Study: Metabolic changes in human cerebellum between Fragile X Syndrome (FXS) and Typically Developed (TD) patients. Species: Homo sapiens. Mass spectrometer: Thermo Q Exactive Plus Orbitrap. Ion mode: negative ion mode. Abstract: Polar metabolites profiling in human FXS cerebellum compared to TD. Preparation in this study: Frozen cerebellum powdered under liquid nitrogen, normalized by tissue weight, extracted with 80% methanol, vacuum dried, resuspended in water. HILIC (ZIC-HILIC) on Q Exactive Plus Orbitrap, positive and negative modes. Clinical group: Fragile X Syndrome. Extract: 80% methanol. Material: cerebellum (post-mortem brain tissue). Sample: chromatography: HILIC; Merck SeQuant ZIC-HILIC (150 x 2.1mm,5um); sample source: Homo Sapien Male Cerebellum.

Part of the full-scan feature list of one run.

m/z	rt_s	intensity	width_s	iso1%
174.917	596	3.1e4	19	-
195.905	597	1.8e5	119	-
289.033	597	3.2e4	12	-
259.141	597	3.0e4	12	-
182.864	597	2.4e4	26	-
183.138	597	2.4e4	54	-
162.913	597	1.9e4	20	-
150.001	597	1.9e4	22	-
274.141	599	5.9e4	12	18
162.066	599	3.1e4	7	-
111.055	599	2.8e4	15	-
110.035	599	2.4e4	7	-
189.051	599	2.2e4	6	-
183.102	599	1.9e4	37	-
116.034	599	1.8e4	13	-
216.928	600	5.6e4	31	-
302.147	600	4.0e4	16	-
308.058	600	3.1e4	32	-
124.050	600	2.4e4	7	-
213.143	600	2.1e4	19	-
101.060	602	1.3e5	13	-
194.946	602	4.1e4	28	-
176.935	602	2.8e4	28	-
171.897	602	2.3e4	20	-
220.900	602	2.2e4	9	-
118.926	603	1.5e5	22	-
118.950	603	5.7e4	50	-
233.908	603	1.9e4	33	-
172.894	605	4.4e4	31	-
272.849	605	2.3e4	24	-
226.844	605	2.2e4	6	-
130.925	605	1.9e4	35	-
140.965	605	1.9e4	7	-
136.961	606	3.2e4	53	-
172.142	606	2.4e4	28	-
168.910	606	1.9e4	19	-
224.916	608	3.4e4	30	-
236.887	608	3.3e4	30	-
194.876	608	2.8e4	25	-
250.866	608	2.0e4	28	-
158.943	609	6.9e4	32	-
565.049	609	3.2e4	13	25
166.957	609	2.0e4	26	-
180.951	609	2.0e4	23	-
214.908	609	1.9e4	18	-
138.940	609	1.9e4	28	-
258.869	609	1.8e4	6	-
92.928	611	1.6e5	20	-
214.879	611	4.0e4	38	-
116.932	611	3.4e4	35	-
152.071	611	1.8e4	16	-
170.899	612	9.0e4	60	-
120.065	613	1.0e5	59	-
91.029	613	4.3e4	9	-
113.034	613	2.6e4	19	-
213.149	613	2.5e4	45	-
110.999	613	2.3e4	35	-
137.940	613	1.9e4	16	-
111.055	613	1.8e4	7	-
107.035	615	1.8e5	6	-
145.050	615	1.2e5	12	-
136.051	615	6.9e4	7	-
148.051	615	6.8e4	6	-
157.051	615	6.7e4	6	-
131.035	615	6.4e4	6	-
122.035	615	5.2e4	7	-
130.040	615	4.7e4	6	-
134.035	615	4.6e4	6	-
186.078	615	4.4e4	6	-
136.918	615	4.4e4	60	-
133.051	615	4.2e4	6	-
118.040	615	3.8e4	6	-
210.892	615	3.7e4	28	-
121.051	615	3.3e4	10	-
97.028	615	2.7e4	7	-
187.062	615	2.2e4	6	-
124.051	615	2.2e4	15	-
238.910	615	2.1e4	4	-
144.915	615	1.9e4	48	-
214.072	615	1.8e4	7	-
220.887	615	1.8e4	9	-
115.039	616	1.5e5	38	-
162.960	616	2.8e4	18	-
184.985	616	2.5e4	10	-
133.065	616	1.9e4	26	-
116.034	616	1.8e4	10	-
241.012	618	3.6e4	7	-
260.026	618	2.6e4	9	-
174.917	618	2.5e4	15	-
188.939	618	2.1e4	6	-
143.034	618	1.9e4	23	-
155.070	621	2.8e4	44	-
358.948	621	1.8e4	12	-
116.923	622	3.1e4	12	-
101.034	622	2.8e4	37	-
186.114	622	2.7e4	7	-
171.897	622	2.0e4	12	-
125.060	622	1.9e4	7	-
115.039	624	1.4e5	16	-
196.894	624	1.0e5	44	-
